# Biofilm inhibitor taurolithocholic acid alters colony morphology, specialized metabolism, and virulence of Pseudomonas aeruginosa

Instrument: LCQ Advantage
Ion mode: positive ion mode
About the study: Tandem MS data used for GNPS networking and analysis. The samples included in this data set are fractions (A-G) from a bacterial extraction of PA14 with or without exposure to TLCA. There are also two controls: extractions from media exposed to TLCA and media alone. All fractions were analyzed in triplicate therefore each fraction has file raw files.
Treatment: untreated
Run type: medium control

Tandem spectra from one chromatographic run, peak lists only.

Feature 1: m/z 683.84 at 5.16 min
[
[224.57,1]
[238.20,1]
[268.98,2]
[284.48,3]
[294.76,1]
[298.40,2]
[324.98,3]
[354.81,9]
[358.42,27]
[370.56,1]
[372.38,5]
[386.59,1]
[427.99,1]
[428.73,100]
[444.17,1]
[444.79,1]
[458.79,1]
[459.98,4]
[460.62,2]
[488.53,1]
[683.86,10]
]

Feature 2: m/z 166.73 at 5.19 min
[
[112.97,3]
[119.86,55]
[120.89,43]
[148.80,100]
[166.85,97]
]

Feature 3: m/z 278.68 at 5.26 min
[
[96.60,10]
[120.27,9]
[148.76,37]
[151.44,11]
[166.62,100]
[204.48,69]
[214.77,6]
[222.63,12]
[228.84,3]
[242.26,6]
[260.55,19]
[261.74,9]
[278.79,67]
]

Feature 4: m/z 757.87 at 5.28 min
[
[240.68,3]
[264.91,3]
[266.75,6]
[268.65,2]
[280.98,3]
[282.52,12]
[294.43,5]
[296.56,2]
[297.70,10]
[298.48,100]
[312.36,11]
[354.59,4]
[356.48,12]
[358.35,35]
[386.44,3]
[414.85,7]
[428.69,56]
[444.83,2]
[460.15,5]
[486.64,3]
[488.44,2]
[502.66,77]
[518.56,4]
[533.84,2]
[598.88,4]
[645.22,4]
[740.16,2]
[757.92,2]
]

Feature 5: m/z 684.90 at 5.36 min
[
[280.89,2]
[284.34,2]
[285.49,3]
[299.37,2]
[313.80,2]
[326.02,3]
[340.95,3]
[354.77,12]
[355.77,5]
[358.54,22]
[359.48,15]
[372.31,3]
[428.09,8]
[428.80,100]
[429.76,69]
[444.46,6]
[445.40,3]
[460.36,3]
[461.60,5]
[640.67,3]
[666.32,5]
[683.08,7]
[684.91,12]
]

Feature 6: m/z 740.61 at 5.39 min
[
[478.88,46]
[497.02,18]
[541.77,39]
[564.03,39]
[581.80,100]
[608.88,33]
[719.84,12]
]

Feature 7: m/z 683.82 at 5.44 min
[
[268.82,1]
[284.57,2]
[294.77,1]
[298.28,5]
[354.76,13]
[356.95,1]
[358.39,26]
[370.79,1]
[372.59,3]
[386.47,2]
[428.73,100]
[444.86,4]
[446.37,2]
[459.84,2]
[460.49,4]
[562.52,1]
[683.73,11]
]

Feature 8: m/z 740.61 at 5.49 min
[
[398.93,37]
[496.86,16]
[510.14,40]
[548.31,4]
[554.53,62]
[577.75,12]
[581.78,100]
[592.58,10]
[596.24,20]
[625.88,58]
[659.71,22]
[721.98,9]
[724.18,27]
[735.17,13]
]

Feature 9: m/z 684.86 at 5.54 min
[
[238.13,2]
[284.57,3]
[298.81,3]
[324.83,1]
[354.76,16]
[355.79,2]
[358.50,19]
[359.53,7]
[387.38,2]
[391.12,2]
[411.94,2]
[428.09,3]
[428.77,100]
[429.76,57]
[444.69,5]
[460.26,3]
[461.40,3]
[650.37,3]
[666.59,7]
[667.60,2]
[682.97,2]
[684.91,6]
]

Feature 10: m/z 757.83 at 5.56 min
[
[238.34,2]
[264.85,2]
[266.64,5]
[280.65,9]
[282.59,4]
[296.76,5]
[297.53,6]
[298.37,100]
[300.49,2]
[312.51,5]
[324.93,3]
[341.79,1]
[342.41,1]
[344.68,2]
[354.79,5]
[356.60,3]
[358.09,14]
[372.40,4]
[389.01,1]
[414.72,9]
[428.74,29]
[430.83,1]
[446.56,2]
[460.53,2]
[502.67,70]
[534.29,2]
[599.91,3]
[757.92,6]
]

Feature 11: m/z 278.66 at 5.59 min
[
[112.31,15]
[124.57,7]
[135.75,18]
[136.86,6]
[148.66,55]
[166.71,100]
[177.01,14]
[201.79,7]
[204.46,80]
[214.31,16]
[219.96,3]
[236.60,5]
[250.69,8]
[258.92,7]
[260.68,15]
[278.91,49]
]

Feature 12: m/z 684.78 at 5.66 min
[
[222.46,2]
[268.86,1]
[284.51,3]
[294.42,4]
[298.49,4]
[354.66,10]
[355.87,4]
[358.47,13]
[359.47,10]
[370.66,3]
[428.73,100]
[429.80,37]
[444.65,3]
[459.46,1]
[460.58,3]
[666.62,5]
[683.12,5]
[684.71,3]
]

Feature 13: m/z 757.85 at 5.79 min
[
[264.77,2]
[266.66,9]
[268.87,2]
[280.91,10]
[282.29,15]
[294.59,2]
[296.60,8]
[297.66,9]
[298.45,100]
[312.37,13]
[316.02,2]
[320.82,2]
[340.72,2]
[344.49,2]
[354.67,4]
[357.29,2]
[358.46,27]
[372.19,8]
[414.71,13]
[428.76,58]
[430.73,2]
[502.68,96]
[576.50,5]
[630.86,2]
[669.73,2]
[721.03,3]
[724.38,2]
[758.19,14]
]

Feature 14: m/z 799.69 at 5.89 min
[
[243.94,18]
[276.53,15]
[602.31,59]
[641.14,6]
[665.82,27]
[687.76,38]
[695.07,11]
[710.71,100]
[723.05,18]
[764.97,97]
[781.00,45]
[782.12,93]
]

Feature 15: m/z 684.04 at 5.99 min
[
[238.52,1]
[266.87,2]
[284.35,2]
[298.58,1]
[354.74,10]
[357.69,1]
[358.44,23]
[372.17,2]
[386.37,1]
[428.70,100]
[444.81,3]
[460.47,2]
[666.51,2]
[683.71,27]
]

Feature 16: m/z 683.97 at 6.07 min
[
[238.44,2]
[268.57,1]
[284.66,4]
[294.51,1]
[298.54,2]
[340.93,2]
[342.30,2]
[354.80,9]
[358.42,30]
[371.32,1]
[372.67,3]
[428.74,100]
[444.62,4]
[446.44,1]
[459.79,2]
[460.54,4]
[683.75,17]
]

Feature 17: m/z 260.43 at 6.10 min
[
[117.72,4]
[128.74,4]
[129.92,4]
[135.44,6]
[162.30,2]
[163.81,2]
[168.54,1]
[169.83,12]
[182.34,16]
[184.63,7]
[196.74,4]
[202.49,6]
[210.87,7]
[214.59,6]
[216.61,5]
[222.67,2]
[224.24,15]
[227.70,8]
[229.65,6]
[232.22,4]
[232.84,10]
[241.92,4]
[242.58,100]
[245.49,6]
[260.82,54]
]

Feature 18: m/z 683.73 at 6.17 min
[
[238.52,1]
[280.97,1]
[284.58,4]
[298.45,2]
[312.48,1]
[340.75,1]
[342.39,1]
[354.75,14]
[356.71,3]
[358.36,35]
[370.75,1]
[372.41,3]
[428.72,100]
[460.39,4]
[488.68,2]
[673.61,2]
[683.92,4]
]

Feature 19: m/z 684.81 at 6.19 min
[
[284.60,3]
[312.50,4]
[340.98,2]
[341.74,2]
[354.78,11]
[355.74,7]
[357.58,3]
[358.49,21]
[359.41,9]
[372.45,2]
[428.80,100]
[429.78,53]
[444.96,2]
[460.47,8]
[666.23,2]
[684.93,12]
]

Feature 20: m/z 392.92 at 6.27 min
[
[112.53,8]
[113.57,4]
[121.62,1]
[148.89,69]
[149.89,43]
[150.86,3]
[166.71,23]
[167.71,15]
[168.53,3]
[256.56,2]
[258.39,4]
[259.83,11]
[260.58,23]
[261.34,43]
[262.46,1]
[278.58,57]
[279.62,100]
[280.80,6]
[356.00,3]
[359.88,1]
]

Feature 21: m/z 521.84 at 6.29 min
[
[221.67,2]
[278.95,1]
[287.61,1]
[297.70,16]
[298.53,3]
[300.48,4]
[310.81,1]
[329.39,2]
[333.65,5]
[339.09,1]
[350.25,2]
[351.35,5]
[358.48,2]
[364.76,4]
[365.58,9]
[377.55,3]
[381.37,3]
[390.66,5]
[395.53,51]
[404.54,1]
[409.62,100]
[415.66,1]
[482.99,1]
[504.10,2]
[514.63,1]
[521.78,8]
]

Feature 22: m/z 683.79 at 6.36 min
[
[220.57,1]
[224.61,1]
[238.37,2]
[284.51,4]
[298.41,3]
[354.81,13]
[358.44,31]
[372.29,3]
[386.19,2]
[428.73,100]
[444.70,4]
[459.88,2]
[488.80,1]
[650.69,1]
[666.67,1]
[683.86,5]
]

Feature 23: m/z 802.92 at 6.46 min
[
[270.97,15]
[413.00,46]
[444.02,25]
[608.05,79]
[646.24,23]
[685.05,55]
[686.05,100]
[756.43,75]
[774.21,39]
[784.72,51]
]

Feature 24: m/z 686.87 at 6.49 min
[
[270.90,3]
[294.74,3]
[354.77,8]
[355.80,8]
[356.77,9]
[358.58,6]
[359.69,8]
[360.46,15]
[361.39,10]
[371.21,3]
[372.22,7]
[373.86,3]
[428.80,29]
[429.88,51]
[430.83,100]
[431.72,38]
[445.93,5]
[447.71,9]
[668.07,7]
[668.75,5]
[686.94,19]
]

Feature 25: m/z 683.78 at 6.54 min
[
[238.42,2]
[284.61,3]
[298.35,2]
[340.81,2]
[354.70,12]
[357.81,3]
[358.44,26]
[372.49,2]
[386.33,2]
[428.71,100]
[444.51,2]
[460.50,2]
[666.63,1]
[683.87,7]
]

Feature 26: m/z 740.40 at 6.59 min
[
[285.08,18]
[343.68,60]
[419.69,25]
[446.23,5]
[452.86,9]
[483.91,22]
[491.80,66]
[511.59,20]
[537.38,12]
[577.62,9]
[609.13,19]
[617.18,10]
[626.78,46]
[664.35,28]
[669.83,30]
[694.16,6]
[721.82,15]
[722.91,42]
[740.18,100]
]

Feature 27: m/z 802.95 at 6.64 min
[
[294.98,11]
[409.67,8]
[412.87,100]
[429.17,9]
[573.01,9]
[672.35,24]
[766.90,4]
[785.36,8]
[793.24,18]
]

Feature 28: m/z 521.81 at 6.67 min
[
[239.33,4]
[253.36,5]
[265.24,2]
[283.28,4]
[296.83,3]
[297.57,8]
[298.54,4]
[331.88,1]
[333.70,4]
[347.57,2]
[350.78,1]
[351.44,8]
[365.50,3]
[377.59,3]
[381.64,6]
[383.45,2]
[390.62,6]
[391.27,4]
[394.90,2]
[395.54,57]
[409.56,100]
[431.68,2]
[477.08,1]
[484.19,1]
[485.43,2]
[503.67,1]
[507.15,2]
[521.87,21]
]

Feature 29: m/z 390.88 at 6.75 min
[
[112.49,3]
[148.85,100]
[149.61,1]
[162.74,1]
[165.76,1]
[166.65,48]
[180.83,1]
[259.28,2]
[260.35,29]
[277.80,4]
[278.63,88]
]

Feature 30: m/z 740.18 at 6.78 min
[
[381.17,6]
[407.21,6]
[527.94,48]
[580.97,21]
[581.75,40]
[605.65,11]
[638.71,21]
[703.97,28]
[722.20,11]
[729.79,11]
[740.09,100]
]

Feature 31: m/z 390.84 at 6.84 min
[
[112.35,4]
[120.71,1]
[148.87,100]
[162.90,1]
[166.66,50]
[180.67,2]
[258.28,1]
[259.41,3]
[260.41,28]
[277.37,2]
[278.64,100]
]

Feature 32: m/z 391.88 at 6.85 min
[
[111.85,2]
[112.61,5]
[148.85,71]
[149.85,2]
[162.97,1]
[166.63,28]
[257.28,1]
[258.13,2]
[259.22,6]
[260.35,61]
[277.79,2]
[278.65,100]
]

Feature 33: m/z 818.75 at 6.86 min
[
[404.37,100]
[428.73,25]
[477.05,15]
[570.62,28]
[609.73,14]
[637.68,31]
[658.96,12]
[693.17,8]
[728.65,92]
[741.75,5]
[800.02,14]
[801.44,9]
[808.84,28]
[818.49,36]
]

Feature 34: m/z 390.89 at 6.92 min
[
[112.55,3]
[148.25,3]
[148.87,100]
[162.95,4]
[165.80,1]
[166.65,47]
[180.72,3]
[257.97,1]
[258.96,3]
[259.66,1]
[260.43,22]
[277.89,2]
[278.64,80]
[358.86,1]
]

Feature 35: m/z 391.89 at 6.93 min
[
[111.76,2]
[112.59,3]
[148.85,70]
[162.75,1]
[165.87,2]
[166.66,22]
[180.62,1]
[256.31,2]
[258.42,3]
[259.30,3]
[260.35,59]
[277.54,4]
[278.62,100]
[279.77,3]
[358.62,1]
[390.05,1]
]

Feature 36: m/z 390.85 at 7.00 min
[
[112.54,5]
[148.87,100]
[162.82,2]
[165.48,1]
[166.60,56]
[180.61,2]
[258.64,1]
[260.34,27]
[277.71,5]
[278.64,89]
[358.86,2]
]

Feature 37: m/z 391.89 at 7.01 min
[
[112.54,7]
[148.87,87]
[149.86,1]
[162.95,2]
[166.63,33]
[258.08,2]
[259.58,11]
[260.41,60]
[261.40,1]
[278.10,11]
[278.71,100]
[279.65,3]
[358.75,2]
]

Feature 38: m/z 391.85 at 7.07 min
[
[112.51,7]
[148.88,76]
[166.08,3]
[166.71,33]
[180.09,2]
[256.89,1]
[258.77,3]
[259.44,7]
[260.35,55]
[277.68,3]
[278.62,100]
[279.65,3]
[376.90,2]
]

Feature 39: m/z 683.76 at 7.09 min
[
[223.98,1]
[238.21,1]
[268.82,1]
[284.44,3]
[298.36,3]
[342.56,1]
[354.71,15]
[355.93,1]
[358.30,32]
[428.71,100]
[444.55,2]
[446.42,2]
[460.01,1]
[460.63,2]
[625.67,2]
[640.04,1]
[650.09,1]
[683.78,6]
]

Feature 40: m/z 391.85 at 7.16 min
[
[111.83,1]
[112.57,5]
[148.86,65]
[149.77,1]
[162.72,1]
[165.93,2]
[166.63,33]
[257.41,1]
[258.81,3]
[259.61,10]
[260.42,53]
[277.60,2]
[278.64,100]
[279.80,2]
[358.70,1]
]

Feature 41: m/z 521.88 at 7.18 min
[
[221.62,3]
[265.60,2]
[283.32,3]
[287.79,2]
[297.51,10]
[311.29,1]
[333.63,3]
[349.49,2]
[351.04,11]
[365.17,3]
[380.99,1]
[389.94,2]
[390.74,10]
[394.72,3]
[395.55,28]
[399.77,2]
[407.15,1]
[408.31,2]
[409.65,100]
[475.95,1]
[505.83,1]
[521.78,16]
]

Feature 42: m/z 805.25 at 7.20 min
[
[412.78,100]
[414.01,77]
[415.10,14]
[439.55,3]
[520.42,3]
[587.93,6]
[608.05,7]
[621.53,5]
[637.92,8]
[751.98,36]
[761.86,10]
[763.11,7]
[775.49,10]
[804.94,11]
]

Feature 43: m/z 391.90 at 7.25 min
[
[112.51,7]
[148.85,76]
[150.01,2]
[162.93,2]
[166.67,36]
[180.61,3]
[258.26,1]
[259.06,4]
[259.80,11]
[260.46,64]
[278.07,16]
[278.69,100]
[279.77,2]
[358.75,2]
[390.09,3]
]

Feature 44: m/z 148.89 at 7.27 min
[
[72.76,1]
[85.83,3]
[88.96,3]
[104.73,3]
[115.47,3]
[116.48,3]
[120.67,2]
[121.82,6]
[123.15,1]
[130.56,7]
[132.84,1]
[133.88,2]
[134.64,2]
[148.82,100]
]

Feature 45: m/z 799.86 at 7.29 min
[
[351.30,13]
[410.39,23]
[531.77,16]
[625.14,16]
[650.11,35]
[687.15,70]
[711.51,9]
[728.07,75]
[736.10,6]
[736.84,44]
[767.79,9]
[781.63,27]
[794.68,63]
[800.07,100]
]

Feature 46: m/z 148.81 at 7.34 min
[
[72.44,2]
[100.38,2]
[101.70,1]
[116.61,17]
[129.96,3]
[130.70,9]
[134.40,5]
[148.89,100]
]

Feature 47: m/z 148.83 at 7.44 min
[
[58.74,2]
[72.81,3]
[101.90,2]
[102.60,2]
[104.94,1]
[116.55,12]
[120.78,2]
[130.46,6]
[134.56,3]
[148.79,100]
]

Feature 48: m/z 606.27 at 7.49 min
[
[380.58,11]
[417.75,34]
[426.08,29]
[462.06,23]
[462.91,50]
[475.92,14]
[479.37,13]
[490.93,20]
[493.59,100]
[503.64,20]
[549.20,30]
[550.16,71]
[567.37,27]
[582.90,52]
[583.89,22]
]

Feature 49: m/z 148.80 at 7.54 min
[
[107.41,4]
[116.52,19]
[129.91,2]
[130.68,11]
[133.80,1]
[134.48,2]
[148.85,100]
]

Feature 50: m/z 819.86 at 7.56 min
[
[360.30,20]
[390.90,40]
[405.18,31]
[445.21,41]
[478.32,16]
[503.58,62]
[558.60,63]
[620.93,57]
[650.94,10]
[659.79,19]
[691.27,5]
[731.22,9]
[756.34,37]
[772.21,18]
[790.08,15]
[820.03,100]
]

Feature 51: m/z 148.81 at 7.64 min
[
[72.70,2]
[85.75,4]
[116.56,3]
[129.63,5]
[130.65,15]
[134.06,6]
[148.85,100]
]
